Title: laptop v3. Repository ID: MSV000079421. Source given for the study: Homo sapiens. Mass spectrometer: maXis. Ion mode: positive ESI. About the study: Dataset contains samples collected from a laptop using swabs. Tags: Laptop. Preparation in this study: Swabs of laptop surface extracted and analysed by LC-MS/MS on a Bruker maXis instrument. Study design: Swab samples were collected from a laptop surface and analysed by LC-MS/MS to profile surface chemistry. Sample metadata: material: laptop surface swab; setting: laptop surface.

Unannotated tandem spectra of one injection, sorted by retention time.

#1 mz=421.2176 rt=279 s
peak_mz;Relative intensity
104.065;7
121.077;6
136.962;7
138.995;7
141.129;8
163.108;6
180.096;6
208.011;7
211.094;6
216.014;7
219.154;6
233.113;15
245.067;6
247.135;7
249.099;6
249.156;7
261.107;6
262.172;7
277.143;7
313.176;7
315.037;7
324.123;6
361.225;19
362.248;10
369.181;6
401.229;8
403.260;7
419.238;100

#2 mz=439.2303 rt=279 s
peak_mz;Relative intensity
91.053;13
105.071;14
121.106;14
136.115;14
148.091;13
149.096;16
161.097;14
165.023;15
170.187;13
185.106;18
199.120;15
213.092;19
217.053;14
218.164;13
229.086;14
245.163;14
256.017;13
265.110;14
267.119;20
291.310;13
307.086;13
321.134;16
323.172;13
325.259;13
353.087;14
436.298;14
437.273;31
439.231;100

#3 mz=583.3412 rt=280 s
peak_mz;Relative intensity
117.078;13
125.100;13
137.100;13
139.074;13
159.077;14
167.072;14
188.083;14
216.183;13
219.138;22
223.130;15
231.071;14
243.203;14
267.161;26
293.211;16
312.142;14
334.200;14
353.219;13
353.246;13
364.217;15
421.250;13
431.283;14
464.269;15
477.133;14
580.345;24
580.405;20
581.278;17
581.343;28
583.341;100

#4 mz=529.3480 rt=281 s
peak_mz;Relative intensity
105.063;12
125.098;13
127.118;13
133.106;13
147.093;15
149.091;21
149.135;12
151.108;20
157.069;14
163.107;21
179.106;12
180.127;14
183.099;18
200.002;13
206.065;12
245.188;14
277.176;12
287.194;14
303.160;13
328.888;12
351.188;16
361.118;13
361.246;12
373.207;13
419.211;14
428.385;14
527.236;20
529.350;100

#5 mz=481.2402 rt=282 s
peak_mz;Relative intensity
95.084;15
96.065;16
97.062;15
105.073;15
116.060;15
119.082;28
135.114;16
137.100;15
145.101;27
153.058;15
159.122;16
167.029;17
170.076;15
173.056;17
203.146;15
251.128;15
254.156;19
270.156;15
275.131;16
276.184;16
279.153;16
303.168;17
384.782;17
402.065;17
478.320;29
479.268;21
479.329;18
481.240;100

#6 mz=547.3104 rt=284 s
peak_mz;Relative intensity
113.059;19
131.088;25
143.097;18
147.123;19
153.094;23
157.084;40
171.098;46
187.152;29
193.118;20
225.106;23
227.126;28
251.172;21
267.159;25
269.111;22
279.146;22
333.165;33
335.185;83
337.109;26
349.111;29
363.206;23
389.191;22
392.245;26
405.189;19
431.268;42
447.268;21
487.309;18
529.355;32
545.335;100

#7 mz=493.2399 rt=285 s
peak_mz;Relative intensity
107.090;15
136.084;11
157.102;14
163.099;15
173.131;11
178.170;10
179.125;11
189.047;12
201.038;11
202.125;12
221.037;10
223.087;11
223.131;14
225.100;11
227.132;13
249.107;17
249.145;10
256.163;11
269.167;14
319.191;14
333.197;18
361.196;11
419.288;11
437.259;11
490.277;13
491.218;15
491.302;30
493.240;100

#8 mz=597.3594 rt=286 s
peak_mz;Relative intensity
99.041;8
109.097;10
119.084;20
164.115;8
167.078;8
168.056;8
181.989;10
211.096;12
219.096;14
219.140;10
249.159;8
264.178;9
267.144;12
268.169;9
293.186;10
319.184;8
324.198;8
333.195;8
353.231;15
369.234;11
379.207;18
409.251;15
478.240;10
479.268;8
579.351;16
595.279;10
595.339;27
597.359;100

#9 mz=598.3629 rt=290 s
peak_mz;Relative intensity
99.041;18
121.067;18
125.099;31
149.091;20
209.116;35
211.090;41
213.110;26
221.135;18
227.126;26
239.097;20
257.160;21
279.192;20
285.177;18
291.165;23
319.187;21
335.175;22
335.219;39
379.205;18
409.181;38
409.262;28
423.201;18
437.214;36
461.282;23
579.316;18
595.352;25
596.335;25
596.343;20
598.366;100

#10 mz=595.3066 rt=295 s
peak_mz;Relative intensity
125.096;26
135.078;29
151.042;26
153.097;21
159.079;28
209.073;69
225.110;20
249.108;35
263.085;21
267.121;28
267.154;19
295.154;22
297.159;20
300.815;20
335.182;34
351.218;26
353.232;25
379.212;21
391.208;30
391.236;27
403.194;21
407.207;35
408.243;23
409.230;23
435.202;28
592.299;20
593.336;76
595.314;100

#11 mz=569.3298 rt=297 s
peak_mz;Relative intensity
107.087;24
109.103;37
117.071;27
125.098;33
145.037;22
147.117;21
162.098;22
171.100;21
199.145;23
211.095;36
227.126;41
249.162;23
265.198;22
275.208;22
285.108;22
293.217;25
309.174;26
333.168;31
359.243;31
381.215;37
407.235;22
409.216;25
411.229;26
549.339;23
555.297;27
566.381;29
567.345;78
569.330;100

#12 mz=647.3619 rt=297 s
peak_mz;Relative intensity
93.072;18
97.007;18
109.103;31
125.097;19
145.064;21
151.110;17
153.092;23
171.099;26
213.108;26
227.127;100
228.131;20
245.137;20
247.123;18
253.142;19
277.108;19
293.166;18
319.155;19
351.176;27
351.206;22
393.226;26
397.229;17
441.243;33
630.376;19
632.352;19
644.415;20
645.320;19
645.384;36
647.364;29

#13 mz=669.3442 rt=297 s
peak_mz;Relative intensity
107.050;12
121.066;18
147.122;13
152.085;13
155.114;14
227.125;29
239.094;12
239.148;12
239.178;13
245.134;20
251.124;15
266.149;12
306.202;19
307.151;15
308.160;12
351.188;15
372.186;12
381.128;12
393.207;12
407.253;12
419.234;19
423.272;17
437.215;18
457.224;15
481.230;23
509.261;13
667.335;83
669.347;100

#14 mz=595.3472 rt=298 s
peak_mz;Relative intensity
105.073;35
125.059;11
125.096;19
133.102;17
145.096;15
171.100;11
195.097;13
209.073;17
215.138;11
219.097;15
235.203;11
245.135;12
268.164;13
281.142;12
293.166;11
319.146;16
351.215;19
393.225;14
395.219;15
407.246;18
408.231;11
409.255;15
418.243;13
421.263;14
493.290;13
592.355;20
593.325;32
595.343;100

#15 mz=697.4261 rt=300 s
peak_mz;Relative intensity
95.082;16
105.067;15
129.074;16
155.084;15
163.047;16
169.079;15
193.118;15
214.063;15
227.129;15
242.168;15
276.133;26
313.204;15
333.210;18
347.237;19
349.196;20
395.651;15
398.230;16
427.163;15
455.250;15
475.254;16
509.321;28
531.281;15
680.354;16
693.425;15
695.331;22
695.394;31
695.415;17
697.425;100

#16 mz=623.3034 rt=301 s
peak_mz;Relative intensity
79.096;6
97.103;6
125.098;14
145.100;8
175.107;9
197.131;7
209.078;22
227.126;6
228.127;7
267.163;11
303.108;6
318.169;7
323.137;6
330.202;7
335.180;8
337.100;7
367.174;6
421.246;7
435.198;27
436.201;9
437.210;21
438.218;7
455.223;7
576.788;6
620.388;9
621.315;13
621.390;25
623.303;100

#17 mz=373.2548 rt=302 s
peak_mz;Relative intensity
49.938;6
95.084;5
99.027;5
102.046;5
106.980;5
119.083;5
136.072;5
148.991;5
154.916;5
155.022;5
172.998;5
173.103;5
183.050;5
184.233;5
212.216;5
217.123;5
225.787;5
227.125;5
268.263;100
269.264;28
270.267;12
271.091;6
283.087;5
294.260;5
297.105;6
313.237;6
327.148;6
373.254;40

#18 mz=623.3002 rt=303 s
peak_mz;Relative intensity
97.068;39
97.101;20
123.082;28
125.097;18
133.085;17
147.121;20
171.101;28
209.078;25
239.125;31
320.190;20
334.198;24
351.225;18
363.210;25
367.201;18
398.191;17
413.219;24
420.266;18
431.204;21
435.195;28
437.213;20
503.310;17
504.299;19
549.392;17
620.380;31
621.265;21
621.339;38
621.386;49
623.302;100

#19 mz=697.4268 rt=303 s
peak_mz;Relative intensity
125.095;17
152.083;14
154.140;17
161.087;15
163.070;16
177.124;16
229.071;15
249.149;17
251.128;16
257.144;15
282.278;18
286.177;15
309.156;15
367.242;16
398.238;15
413.243;14
415.232;14
496.317;18
507.750;14
509.319;18
519.323;15
521.309;21
537.306;15
630.439;15
679.422;26
693.451;14
695.399;39
697.427;100

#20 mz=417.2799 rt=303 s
peak_mz;Relative intensity
98.932;18
107.080;24
107.095;13
117.067;13
119.087;15
120.090;12
125.100;13
128.063;21
136.089;13
143.035;14
143.087;14
152.066;13
162.050;13
171.115;15
184.090;15
187.076;14
202.156;14
227.138;12
231.119;13
256.173;13
260.118;13
261.123;15
264.149;14
354.276;15
359.151;13
415.198;15
415.240;18
417.279;100

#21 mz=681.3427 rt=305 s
peak_mz;Relative intensity
102.106;9
121.104;10
123.041;10
125.098;13
151.125;9
163.111;15
167.109;9
171.102;14
184.077;12
223.136;15
227.129;19
231.188;9
245.074;11
267.120;28
295.178;9
307.225;13
333.193;13
437.212;23
437.251;11
441.200;9
469.182;9
493.244;26
494.254;10
526.256;9
533.254;9
679.394;23
679.441;16
681.349;100

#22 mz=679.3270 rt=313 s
peak_mz;Relative intensity
105.073;15
133.069;11
141.068;16
142.080;11
145.097;13
161.135;15
171.087;11
184.071;14
189.129;11
193.127;18
205.121;12
211.091;22
245.220;15
267.149;12
307.201;11
317.167;12
340.291;11
348.186;11
437.217;26
491.219;28
517.303;14
519.333;11
637.368;13
676.407;14
677.284;12
677.375;23
677.420;17
679.328;100

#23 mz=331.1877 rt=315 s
peak_mz;Relative intensity
109.030;11
113.032;14
123.976;12
135.116;10
146.114;9
148.080;9
154.076;16
155.077;13
175.031;10
176.970;6
179.043;14
179.085;15
185.038;9
205.099;17
205.178;13
227.053;8
227.170;16
233.049;9
259.074;13
278.887;11
286.836;13
314.973;9
315.072;12
329.170;6
331.186;100

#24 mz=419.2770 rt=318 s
peak_mz;Relative intensity
88.117;9
103.053;8
109.021;7
109.995;7
119.094;9
135.162;7
145.107;8
147.065;7
149.059;7
160.082;9
161.095;7
164.974;7
171.115;8
173.137;9
179.087;7
184.074;8
198.234;7
213.165;8
218.123;8
251.120;11
263.145;8
269.107;8
304.114;7
309.131;7
356.281;7
403.278;7
417.250;10
419.275;100

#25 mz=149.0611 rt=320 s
peak_mz;Relative intensity
46.926;4
49.042;4
104.928;4
105.034;100
106.033;11
149.060;16

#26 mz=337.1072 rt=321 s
peak_mz;Relative intensity
91.053;26
105.034;14
106.074;13
107.086;13
118.037;13
119.020;11
120.086;15
125.063;17
130.079;18
139.037;9
142.076;10
155.087;11
156.101;14
157.014;14
160.989;10
162.134;12
165.066;13
175.120;10
178.997;13
192.094;14
197.012;18
197.034;10
207.140;14
251.212;12
276.134;13
309.908;10
334.076;14
337.105;100

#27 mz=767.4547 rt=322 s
peak_mz;Relative intensity
109.063;8
211.092;19
227.131;16
251.175;7
263.168;9
277.204;8
302.790;6
317.211;9
335.221;9
337.187;7
353.235;12
372.255;7
375.215;6
411.235;10
437.214;21
439.219;6
455.267;8
503.343;6
507.289;9
521.288;7
523.324;6
579.353;17
580.350;13
581.352;7
701.441;9
750.467;8
765.429;7
767.453;100

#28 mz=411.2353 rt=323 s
peak_mz;Relative intensity
105.067;12
119.079;12
125.096;14
137.097;14
145.006;14
146.057;19
152.979;12
153.018;15
158.110;13
174.978;14
176.957;16
180.025;14
180.100;17
201.153;14
211.092;12
224.126;13
227.062;14
227.134;12
229.074;13
247.135;13
254.048;13
267.124;12
281.146;13
301.108;15
329.389;14
351.165;12
393.222;12
411.235;100

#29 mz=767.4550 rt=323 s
peak_mz;Relative intensity
107.086;10
109.100;9
117.067;8
125.095;14
184.073;9
211.096;14
212.094;7
227.129;14
245.147;9
309.170;7
321.158;11
353.234;8
381.229;7
411.230;8
435.284;8
437.209;9
438.226;8
439.217;9
457.263;7
579.349;28
579.431;9
580.351;13
749.430;8
763.409;7
763.461;7
764.416;7
765.438;17
767.453;100

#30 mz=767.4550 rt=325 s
peak_mz;Relative intensity
137.006;12
155.111;12
207.104;12
227.132;25
231.055;12
234.112;12
277.189;15
333.208;17
351.213;13
353.224;17
397.229;12
401.260;17
406.271;12
433.220;17
437.215;32
449.292;12
451.268;15
455.241;12
456.217;13
459.276;12
478.793;12
527.301;12
579.349;16
580.359;14
593.346;14
647.802;12
765.448;26
767.451;100

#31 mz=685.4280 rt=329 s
peak_mz;Relative intensity
151.081;15
158.999;14
179.074;14
191.101;17
231.170;22
235.130;14
249.129;20
331.188;21
337.096;21
359.180;21
372.220;14
401.216;15
409.270;15
419.231;14
424.197;15
455.258;15
483.264;22
511.325;16
517.371;15
531.339;14
615.321;18
627.371;16
643.391;17
654.460;16
682.385;24
683.385;47
683.438;18
685.420;100

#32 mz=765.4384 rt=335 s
peak_mz;Relative intensity
91.053;10
123.099;10
125.095;20
145.102;14
147.116;14
148.124;12
179.114;10
199.082;11
227.128;25
251.131;14
255.829;10
267.121;15
351.210;15
415.278;14
437.211;20
437.246;14
447.267;12
525.308;10
531.372;15
577.329;34
579.342;13
749.438;11
762.441;12
763.350;11
763.414;30
763.450;19
763.500;11
765.437;100

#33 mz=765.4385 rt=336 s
peak_mz;Relative intensity
107.085;13
171.098;12
191.104;10
194.087;9
211.095;11
227.127;9
233.114;10
234.122;10
259.165;10
293.214;11
351.214;21
353.226;14
369.220;11
421.232;11
425.250;11
437.222;13
459.251;11
531.974;10
547.318;11
577.341;12
579.350;18
580.352;10
633.388;9
647.413;9
761.429;11
762.492;12
763.449;24
765.439;100

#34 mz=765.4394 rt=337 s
peak_mz;Relative intensity
105.068;13
111.043;13
125.099;20
177.126;14
180.129;13
195.121;17
203.073;15
227.132;23
228.136;17
263.210;21
296.159;13
313.272;19
351.217;29
353.222;15
395.281;13
437.210;15
455.227;18
496.339;16
576.326;19
577.330;32
578.335;24
580.343;16
605.363;15
709.252;14
761.457;14
762.424;13
763.438;30
765.432;100

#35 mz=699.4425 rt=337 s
peak_mz;Relative intensity
105.069;16
151.113;19
153.093;17
169.093;10
171.103;12
185.093;10
191.106;10
207.100;12
211.093;12
211.144;10
236.098;9
255.148;9
277.176;10
283.119;14
297.111;10
333.199;11
384.228;9
395.285;11
429.257;10
474.266;11
533.323;9
567.413;10
628.353;10
681.392;16
681.430;10
696.392;11
697.428;21
699.443;100

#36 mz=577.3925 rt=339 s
peak_mz;Relative intensity
76.063;12
125.112;13
157.102;18
167.073;12
169.133;13
179.069;13
193.118;18
217.231;13
227.136;11
233.155;12
240.142;15
261.108;16
267.161;16
268.164;13
276.121;16
279.119;17
335.216;12
353.240;12
361.198;16
379.205;15
393.221;14
395.240;14
411.252;21
419.277;12
433.220;11
574.435;14
575.340;35
577.391;100

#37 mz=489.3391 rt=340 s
peak_mz;Relative intensity
93.073;7
98.009;6
121.100;6
122.966;6
145.111;7
152.117;7
171.097;6
182.080;7
188.107;7
203.150;6
224.156;6
227.127;8
228.097;6
234.770;6
240.151;6
259.247;6
271.203;6
277.143;9
277.176;6
291.120;7
305.173;6
333.179;6
349.237;6
469.325;8
473.308;9
487.309;15
487.337;9
489.339;100

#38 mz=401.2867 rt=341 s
peak_mz;Relative intensity
97.042;7
107.089;9
130.969;9
136.116;9
159.087;7
166.806;8
167.112;8
173.130;8
184.071;10
195.035;7
200.111;8
209.024;9
222.981;9
229.074;9
234.122;7
256.029;8
261.194;8
283.261;20
284.279;7
287.146;8
287.204;10
315.157;7
336.275;7
338.294;7
380.996;7
386.262;7
399.254;7
401.287;100

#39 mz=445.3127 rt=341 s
peak_mz;Relative intensity
88.110;12
99.985;15
123.081;14
132.084;11
137.095;13
157.105;15
167.109;12
171.125;12
183.107;12
184.069;13
197.132;12
237.177;25
270.146;13
274.204;11
276.190;14
283.214;12
294.983;13
304.093;16
331.258;12
355.242;13
356.165;14
361.223;12
365.096;11
369.788;14
403.286;12
405.201;12
429.253;13
445.309;100

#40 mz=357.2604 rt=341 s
peak_mz;Relative intensity
91.065;11
98.986;9
117.080;8
130.065;17
142.078;14
155.067;13
159.004;13
163.077;10
164.105;10
193.115;12
195.096;9
199.128;13
209.050;9
212.141;9
215.149;12
222.085;10
223.079;11
227.053;10
229.887;10
234.262;8
237.141;12
246.142;10
267.076;10
301.180;9
302.140;9
333.164;11
349.100;14
357.258;100

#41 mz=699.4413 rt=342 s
peak_mz;Relative intensity
89.982;3
135.079;5
143.085;3
163.077;4
211.094;3
223.132;3
227.135;5
263.181;4
273.181;3
277.152;4
288.155;3
349.187;4
373.228;5
415.270;5
427.249;3
432.940;4
493.334;4
511.330;7
512.327;3
519.322;4
559.325;5
663.421;3
682.426;4
683.454;4
695.441;3
696.407;6
697.430;10
699.442;100

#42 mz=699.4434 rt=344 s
peak_mz;Relative intensity
107.134;5
121.099;7
125.106;5
135.077;7
142.087;5
159.122;8
161.095;7
167.107;6
173.092;5
197.093;6
227.125;7
235.130;5
251.151;5
253.082;5
320.218;6
355.149;11
361.203;6
361.236;7
365.134;9
365.180;6
477.285;8
509.328;6
511.339;11
547.296;6
681.436;6
682.433;5
697.422;13
699.443;100

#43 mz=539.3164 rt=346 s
peak_mz;Relative intensity
95.054;14
97.099;24
117.067;25
121.065;22
124.916;15
143.001;15
147.115;20
149.134;32
154.936;14
171.104;19
175.110;25
199.094;16
202.130;16
205.135;16
205.859;15
219.181;16
227.125;38
229.191;15
233.149;15
267.150;15
291.192;20
299.226;17
348.231;15
355.198;26
381.256;18
392.386;17
469.278;15
537.336;100

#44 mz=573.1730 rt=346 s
peak_mz;Relative intensity
71.034;3
125.099;3
163.076;3
193.114;3
197.006;3
215.110;4
227.143;4
233.078;8
266.108;3
277.146;4
293.249;3
321.165;3
331.183;4
357.965;4
365.138;7
366.141;3
372.243;3
381.090;10
382.086;3
385.281;3
386.238;4
451.133;5
513.298;3
570.358;4
571.315;6
571.359;4
571.393;4
573.171;100

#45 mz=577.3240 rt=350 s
peak_mz;Relative intensity
150.103;14
177.093;18
191.104;14
199.149;17
233.082;11
236.137;13
263.181;14
291.200;19
323.193;12
335.222;11
345.191;11
349.199;12
361.236;17
363.187;12
365.136;100
366.137;36
378.198;11
410.188;11
433.284;12
479.258;12
547.354;13
559.329;31
560.322;17
574.334;13
575.327;29
575.342;24
575.353;21
575.395;19

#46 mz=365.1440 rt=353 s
peak_mz;Relative intensity
61.030;12
101.879;12
105.034;89
106.040;11
119.129;12
121.897;11
142.088;13
160.986;16
161.034;19
163.076;35
169.094;13
172.118;12
173.100;12
179.004;23
242.047;14
243.098;100
245.195;14
283.034;11
296.184;14
302.777;16
319.227;11
347.052;11

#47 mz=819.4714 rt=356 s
peak_mz;Relative intensity
99.059;14
125.094;22
133.096;12
185.101;13
199.146;13
213.127;13
225.095;18
253.069;11
293.142;12
309.141;14
313.269;14
347.093;15
365.133;19
375.221;13
401.173;20
405.135;18
462.141;15
477.304;20
550.661;12
571.306;12
657.406;34
658.416;12
659.347;16
815.512;20
816.509;14
817.440;14
817.541;23
819.471;100

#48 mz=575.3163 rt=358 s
peak_mz;Relative intensity
61.043;6
109.100;11
119.048;6
125.096;13
135.121;6
149.138;6
166.095;6
179.106;6
210.069;6
259.096;7
268.114;6
281.172;7
283.150;9
291.188;8
321.239;6
323.179;8
331.185;9
332.183;9
365.137;14
367.195;7
376.210;6
391.205;16
489.597;6
540.308;7
555.398;7
573.315;17
573.410;15
575.317;100

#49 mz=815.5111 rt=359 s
peak_mz;Relative intensity
109.108;5
155.079;5
165.123;5
189.135;6
213.115;6
215.161;5
228.145;5
229.128;5
244.131;5
248.870;5
287.145;8
332.127;5
391.198;8
463.255;6
464.272;6
475.232;5
494.312;5
513.351;5
563.330;6
567.297;7
569.339;5
591.731;6
627.297;5
730.381;6
743.400;5
803.262;5
813.506;10
815.512;100

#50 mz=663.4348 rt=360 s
peak_mz;Relative intensity
109.100;25
124.124;19
165.092;26
171.101;20
193.134;20
199.117;20
205.118;31
223.132;29
227.129;23
241.083;21
245.136;37
253.202;27
291.123;24
313.273;25
337.236;21
361.298;19
365.139;100
365.182;27
366.140;20
371.170;26
377.213;20
419.296;20
458.382;19
484.393;23
545.340;21
660.443;22
661.449;66
663.441;41

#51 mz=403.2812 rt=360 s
peak_mz;Relative intensity
47.981;12
93.068;9
105.034;10
105.067;9
119.083;9
131.087;10
135.121;9
143.087;8
161.092;12
163.070;8
166.090;12
169.071;10
170.912;10
186.130;11
186.152;12
191.142;11
210.104;9
216.095;10
223.064;10
226.050;10
230.168;10
233.216;9
263.177;9
295.004;9
377.186;9
386.280;12
387.189;9
403.279;100
